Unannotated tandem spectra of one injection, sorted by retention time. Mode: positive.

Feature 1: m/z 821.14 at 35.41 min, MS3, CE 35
(643.566;19)
(681.903;18)
(699.043;12)
(734.447;12)
(755.543;27)
(762.352;14)
(777.659;13)
(783.434;17)
(787.320;14)
(788.090;14)
(795.592;24)
(805.851;14)
(809.190;12)
(811.741;100)

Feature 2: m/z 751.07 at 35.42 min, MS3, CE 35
(642.250;9)
(643.381;9)
(674.334;17)
(679.835;10)
(682.416;9)
(685.651;10)
(697.827;14)
(706.651;100)
(717.999;14)
(719.642;10)
(722.103;10)
(725.945;8)
(739.104;22)
(741.874;13)

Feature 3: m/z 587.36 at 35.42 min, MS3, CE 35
(468.295;4)
(482.421;5)
(500.407;5)
(551.339;14)
(552.400;8)
(559.389;7)
(569.354;100)
(570.402;9)

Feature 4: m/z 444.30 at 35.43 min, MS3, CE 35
(180.934;8)
(199.044;6)
(246.198;31)
(294.081;50)
(312.100;32)
(357.204;5)
(426.253;11)
(427.328;100)

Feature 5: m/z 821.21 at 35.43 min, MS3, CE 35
(643.397;13)
(682.018;10)
(706.665;9)
(734.383;28)
(750.084;11)
(755.570;12)
(762.162;11)
(764.420;11)
(783.543;10)
(787.909;21)
(795.854;19)
(803.388;12)
(805.725;9)
(811.678;100)

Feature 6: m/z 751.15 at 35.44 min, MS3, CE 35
(643.559;12)
(664.613;11)
(685.673;12)
(694.262;11)
(697.237;12)
(698.183;10)
(701.407;9)
(706.628;100)
(707.577;7)
(712.263;7)
(718.246;18)
(721.916;11)
(739.361;15)
(741.564;6)

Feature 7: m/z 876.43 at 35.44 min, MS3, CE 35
(662.138;41)
(743.354;71)
(752.155;22)
(778.134;18)
(799.171;17)
(806.316;30)
(814.295;17)
(818.304;41)
(818.936;51)
(839.349;20)
(847.704;24)
(851.817;16)
(857.026;22)
(862.752;100)

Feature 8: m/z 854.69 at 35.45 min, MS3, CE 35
(662.145;47)
(742.728;37)
(743.454;81)
(752.412;62)
(760.442;50)
(793.980;53)
(797.411;52)
(801.037;85)
(813.313;36)
(817.897;100)
(822.330;60)
(825.626;46)
(841.130;63)
(845.704;38)

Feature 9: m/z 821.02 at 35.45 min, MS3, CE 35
(643.416;13)
(681.840;13)
(699.000;14)
(738.808;14)
(740.624;13)
(749.337;32)
(755.791;17)
(771.355;14)
(777.334;17)
(787.906;18)
(795.608;15)
(802.989;18)
(805.854;21)
(811.744;100)

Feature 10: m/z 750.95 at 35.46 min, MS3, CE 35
(643.487;22)
(658.301;12)
(664.290;18)
(679.266;14)
(688.953;12)
(692.306;18)
(694.191;14)
(706.549;100)
(712.395;14)
(717.913;36)
(722.372;11)
(727.525;13)
(739.391;19)
(741.616;28)

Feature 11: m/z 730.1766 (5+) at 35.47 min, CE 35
(654.565;6)
(701.341;9)
(703.805;9)
(719.754;7)
(797.071;16)
(818.037;6)
(822.477;14)
(850.035;15)
(850.967;10)
(854.661;97)
(871.920;34)
(876.420;100)
(981.018;4)
(1971.470;7)

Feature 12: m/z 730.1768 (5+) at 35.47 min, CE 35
(680.266;6)
(697.697;5)
(703.720;7)
(719.723;6)
(797.041;15)
(817.672;6)
(822.442;12)
(850.091;18)
(850.922;8)
(854.568;90)
(871.848;32)
(876.284;100)
(1986.959;8)
(1995.415;12)

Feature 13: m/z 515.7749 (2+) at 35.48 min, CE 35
(444.307;72)
(569.455;6)
(587.369;100)
(599.706;10)
(898.529;16)

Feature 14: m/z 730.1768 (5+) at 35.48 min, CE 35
(680.320;6)
(697.417;5)
(719.949;5)
(797.092;12)
(822.265;7)
(850.230;18)
(851.157;8)
(854.719;97)
(872.001;32)
(875.938;7)
(876.564;100)
(1960.917;6)
(1993.828;5)
(1999.171;14)

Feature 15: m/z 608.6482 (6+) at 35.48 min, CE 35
(589.163;44)
(654.602;19)
(658.219;27)
(680.379;100)
(681.071;28)
(684.023;41)
(692.177;18)
(697.727;34)
(701.361;63)
(703.712;17)
(736.091;83)
(797.141;42)
(817.950;20)
(854.700;78)

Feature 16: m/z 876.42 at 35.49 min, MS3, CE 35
(562.228;58)
(662.196;43)
(694.025;44)
(743.247;100)
(811.116;86)
(817.995;73)
(820.132;80)
(825.220;63)
(839.696;90)
(847.145;52)
(851.369;47)
(860.807;76)
(865.251;67)
(867.216;83)

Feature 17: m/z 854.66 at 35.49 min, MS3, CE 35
(479.705;20)
(742.754;100)
(760.493;27)
(768.947;37)
(779.886;25)
(789.402;78)
(792.966;20)
(797.001;56)
(813.603;29)
(819.543;25)
(822.296;91)
(831.357;30)
(835.776;18)
(841.290;36)

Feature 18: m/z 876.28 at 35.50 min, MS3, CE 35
(544.368;62)
(629.666;38)
(743.089;46)
(785.912;60)
(788.716;58)
(797.130;36)
(815.396;100)
(818.762;47)
(819.481;38)
(822.557;46)
(830.675;35)
(850.277;34)
(851.098;46)
(852.031;74)

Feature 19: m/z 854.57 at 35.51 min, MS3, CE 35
(743.222;92)
(760.422;41)
(788.781;47)
(793.757;24)
(797.070;71)
(801.329;32)
(813.574;35)
(817.610;41)
(818.777;34)
(820.197;26)
(822.179;100)
(825.450;43)
(830.121;32)
(839.154;50)

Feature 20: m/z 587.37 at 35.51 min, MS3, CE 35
(468.216;5)
(482.409;4)
(500.389;5)
(551.383;12)
(552.288;10)
(569.352;100)
(570.408;7)

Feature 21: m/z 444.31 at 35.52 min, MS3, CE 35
(181.132;9)
(199.053;6)
(229.048;5)
(246.105;34)
(294.085;41)
(312.114;35)
(347.184;4)
(426.367;14)
(427.386;100)

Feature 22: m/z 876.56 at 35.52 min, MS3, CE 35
(562.489;25)
(725.461;41)
(730.877;24)
(743.782;43)
(757.495;42)
(811.039;34)
(815.727;52)
(819.636;46)
(822.349;71)
(835.724;69)
(851.735;100)
(860.581;29)
(861.627;32)
(864.501;36)

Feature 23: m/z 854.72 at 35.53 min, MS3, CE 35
(743.262;100)
(753.121;31)
(770.407;31)
(788.392;23)
(789.281;29)
(793.804;33)
(797.067;76)
(798.087;41)
(801.256;43)
(815.061;36)
(829.912;31)
(838.872;30)
(843.182;25)
(844.004;40)

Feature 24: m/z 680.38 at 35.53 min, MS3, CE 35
(328.217;9)
(393.371;7)
(415.030;9)
(575.166;8)
(592.434;11)
(597.628;6)
(608.455;12)
(616.570;5)
(638.123;8)
(641.483;12)
(647.551;9)
(649.598;19)
(654.663;100)
(655.434;16)

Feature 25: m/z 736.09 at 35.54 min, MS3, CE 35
(288.329;15)
(544.396;13)
(616.506;15)
(661.716;13)
(678.318;9)
(682.714;100)
(690.863;13)
(695.821;27)
(698.890;40)
(704.566;16)
(706.636;9)
(711.870;66)
(714.545;25)
(724.702;9)

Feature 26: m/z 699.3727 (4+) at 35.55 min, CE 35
(686.180;6)
(739.826;4)
(745.683;13)
(769.397;7)
(798.299;5)
(854.633;12)
(860.350;100)
(1950.418;12)
(1958.844;10)
(1970.259;5)

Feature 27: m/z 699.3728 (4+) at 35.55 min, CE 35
(739.994;5)
(745.782;14)
(769.477;7)
(798.471;6)
(854.382;7)
(860.479;100)
(1993.204;5)

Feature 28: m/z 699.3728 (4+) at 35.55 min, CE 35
(686.222;5)
(739.621;7)
(745.705;15)
(769.229;11)
(798.307;6)
(854.352;9)
(860.289;100)
(1953.550;11)

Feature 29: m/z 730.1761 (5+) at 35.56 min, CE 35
(701.210;8)
(717.961;5)
(797.093;13)
(817.960;5)
(822.339;14)
(846.460;5)
(850.033;13)
(850.843;13)
(854.639;92)
(871.962;37)
(876.425;100)
(981.001;5)
(1966.050;10)
(1990.885;6)

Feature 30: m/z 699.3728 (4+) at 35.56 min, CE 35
(690.732;5)
(745.842;11)
(769.737;5)
(798.619;4)
(854.664;7)
(860.553;100)

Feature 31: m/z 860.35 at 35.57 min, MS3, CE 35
(316.200;5)
(745.897;4)
(749.313;10)
(755.306;100)
(786.746;5)
(788.952;7)
(792.998;12)
(798.036;11)
(798.670;10)
(816.436;10)
(822.691;18)
(842.730;6)
(845.328;15)
(848.279;5)

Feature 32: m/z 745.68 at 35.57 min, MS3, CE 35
(424.144;16)
(494.360;11)
(634.737;48)
(640.713;100)
(641.317;17)
(672.873;6)
(674.195;11)
(678.517;23)
(679.200;6)
(691.002;12)
(702.294;23)
(708.249;9)
(733.061;11)
(734.509;12)

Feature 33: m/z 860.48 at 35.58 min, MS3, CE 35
(316.160;6)
(749.331;17)
(755.398;100)
(787.109;5)
(789.042;6)
(793.070;22)
(798.237;24)
(799.094;6)
(816.493;7)
(822.781;18)
(844.927;9)
(845.589;7)
(848.383;17)
(851.127;8)

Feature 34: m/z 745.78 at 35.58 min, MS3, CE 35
(316.079;6)
(396.442;5)
(509.441;4)
(640.647;100)
(661.003;14)
(678.179;5)
(702.166;8)
(730.568;7)
(733.739;23)
(734.598;5)
(736.335;9)

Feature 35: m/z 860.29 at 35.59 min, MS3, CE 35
(640.583;19)
(745.551;8)
(749.347;24)
(755.247;100)
(763.479;14)
(777.128;7)
(787.468;9)
(792.826;7)
(798.178;24)
(798.877;9)
(816.587;19)
(822.531;32)
(845.243;19)
(848.514;20)

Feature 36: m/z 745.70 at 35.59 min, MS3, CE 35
(271.387;13)
(311.159;13)
(509.386;11)
(634.728;22)
(640.607;100)
(672.359;27)
(678.462;18)
(691.251;17)
(707.570;10)
(724.486;13)
(725.349;37)
(730.261;10)
(732.632;12)
(733.719;41)

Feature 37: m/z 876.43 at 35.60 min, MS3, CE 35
(616.536;25)
(728.621;31)
(737.304;21)
(743.543;39)
(751.617;46)
(788.911;30)
(790.694;48)
(803.972;20)
(814.633;33)
(818.026;36)
(818.838;100)
(822.330;34)
(851.364;49)
(855.235;34)

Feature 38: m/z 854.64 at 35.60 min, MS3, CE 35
(328.238;16)
(583.608;21)
(728.585;45)
(743.153;29)
(789.277;25)
(793.443;21)
(797.506;100)
(801.246;34)
(818.234;53)
(819.867;17)
(827.687;17)
(829.936;21)
(841.445;27)
(843.213;19)

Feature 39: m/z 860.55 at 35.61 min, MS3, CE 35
(640.747;7)
(652.396;6)
(749.266;12)
(755.426;100)
(763.720;6)
(787.407;7)
(792.998;24)
(798.222;35)
(798.967;7)
(808.291;8)
(811.405;7)
(816.824;13)
(822.844;9)
(848.665;11)

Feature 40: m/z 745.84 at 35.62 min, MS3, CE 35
(284.274;7)
(419.708;6)
(634.367;16)
(640.647;100)
(641.363;48)
(642.338;9)
(672.724;32)
(678.750;20)
(696.476;19)
(703.322;6)
(727.684;15)
(731.737;7)
(734.248;24)
(736.780;6)

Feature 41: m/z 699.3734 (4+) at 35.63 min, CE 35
(686.317;5)
(739.772;5)
(745.745;12)
(769.335;6)
(798.386;7)
(854.435;10)
(860.376;100)
(861.049;4)

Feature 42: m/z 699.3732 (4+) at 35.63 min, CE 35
(686.247;5)
(739.692;5)
(745.781;14)
(769.726;6)
(798.309;5)
(854.374;8)
(860.465;100)
(1998.048;4)

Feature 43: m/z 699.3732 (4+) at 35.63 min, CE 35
(686.105;5)
(739.595;5)
(745.540;17)
(769.174;9)
(798.209;9)
(854.339;14)
(860.242;100)
(1994.354;5)

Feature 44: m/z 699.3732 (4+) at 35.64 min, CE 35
(686.371;5)
(690.687;5)
(739.914;5)
(745.814;12)
(769.442;7)
(798.559;6)
(854.628;7)
(860.571;100)

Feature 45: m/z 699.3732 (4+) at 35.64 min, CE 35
(690.828;5)
(739.985;5)
(745.904;13)
(769.358;5)
(798.778;6)
(854.801;7)
(860.622;100)
(1975.474;6)

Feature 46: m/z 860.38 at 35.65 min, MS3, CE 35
(640.352;10)
(693.553;7)
(745.566;9)
(749.403;28)
(755.330;100)
(787.196;9)
(793.165;27)
(798.275;32)
(816.625;10)
(822.719;21)
(839.604;8)
(842.313;13)
(845.349;10)
(848.660;20)

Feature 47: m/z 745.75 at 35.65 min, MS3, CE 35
(426.007;5)
(427.296;7)
(438.927;5)
(635.191;40)
(636.321;9)
(640.598;100)
(678.193;8)
(723.354;6)
(727.842;13)
(730.930;4)
(734.307;12)

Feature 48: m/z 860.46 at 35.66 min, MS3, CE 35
(640.429;6)
(745.845;7)
(749.569;21)
(755.381;100)
(779.367;7)
(789.314;6)
(793.083;24)
(798.200;16)
(798.982;7)
(817.158;11)
(822.989;13)
(826.613;6)
(843.086;6)
(845.341;7)

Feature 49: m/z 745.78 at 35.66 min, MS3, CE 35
(288.381;5)
(316.237;8)
(634.725;15)
(640.670;100)
(672.886;5)
(678.573;9)
(701.720;6)
(703.022;4)
(707.804;7)
(728.323;7)
(730.645;12)
(734.102;15)
(736.250;11)

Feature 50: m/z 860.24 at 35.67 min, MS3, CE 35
(640.576;12)
(745.554;6)
(749.442;14)
(755.242;100)
(756.084;6)
(792.974;17)
(797.934;25)
(798.677;11)
(812.666;10)
(816.629;25)
(822.699;8)
(845.038;13)
(845.762;8)
(848.301;17)

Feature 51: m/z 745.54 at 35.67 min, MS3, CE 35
(316.083;7)
(634.625;10)
(640.646;100)
(678.172;28)
(732.738;5)

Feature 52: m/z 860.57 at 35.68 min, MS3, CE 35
(640.685;9)
(745.906;10)
(749.572;20)
(755.528;100)
(774.128;5)
(779.867;5)
(789.302;10)
(793.341;17)
(798.480;21)
(816.538;7)
(822.910;32)
(840.086;5)
(845.793;6)
(848.488;15)

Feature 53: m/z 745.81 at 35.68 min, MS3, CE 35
(317.290;9)
(631.354;10)
(634.606;15)
(635.405;30)
(640.661;100)
(641.308;23)
(671.349;8)
(678.336;34)
(697.257;13)
(708.558;6)
(724.401;11)
(731.082;43)
(734.025;86)
(736.492;6)

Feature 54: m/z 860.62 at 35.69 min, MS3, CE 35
(640.659;9)
(736.446;4)
(749.569;20)
(755.497;100)
(789.033;5)
(793.312;17)
(798.269;10)
(799.101;5)
(816.798;7)
(822.910;14)
(845.253;9)
(848.686;17)

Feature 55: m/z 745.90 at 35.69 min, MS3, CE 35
(316.385;22)
(634.784;21)
(640.594;100)
(641.696;20)
(642.319;13)
(664.904;16)
(675.737;9)
(678.167;8)
(678.917;12)
(708.128;20)
(712.930;8)
(730.362;34)
(733.814;36)
(734.545;16)

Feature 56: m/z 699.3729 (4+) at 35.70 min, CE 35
(686.222;5)
(739.741;4)
(745.713;15)
(769.373;7)
(798.334;5)
(854.488;12)
(860.376;100)
(1983.501;5)

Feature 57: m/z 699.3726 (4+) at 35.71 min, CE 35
(686.458;6)
(739.781;6)
(745.770;13)
(769.495;8)
(854.385;8)
(855.059;4)
(860.432;100)
(1996.743;7)
(1997.502;5)

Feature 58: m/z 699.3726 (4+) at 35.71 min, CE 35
(686.242;6)
(739.609;6)
(745.572;18)
(769.212;10)
(798.154;6)
(854.331;11)
(860.243;100)
(1980.274;7)

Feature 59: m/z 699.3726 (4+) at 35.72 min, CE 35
(690.712;5)
(739.922;5)
(745.885;17)
(769.712;7)
(854.424;7)
(855.156;4)
(860.597;100)

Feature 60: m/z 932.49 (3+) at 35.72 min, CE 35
(798.265;27)
(854.629;7)
(860.532;20)
(865.579;13)
(1118.014;14)
(1132.481;23)
(1153.567;15)
(1160.840;8)
(1200.582;9)
(1240.528;12)
(1281.055;9)
(1290.093;100)
(1290.806;25)
(1986.824;11)

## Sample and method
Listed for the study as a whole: food metagenome, blank sample
Instrument: LTQ-FT (Thermo Fisher Scientific)
Run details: organism: food metagenome; food: Yogurt
Study: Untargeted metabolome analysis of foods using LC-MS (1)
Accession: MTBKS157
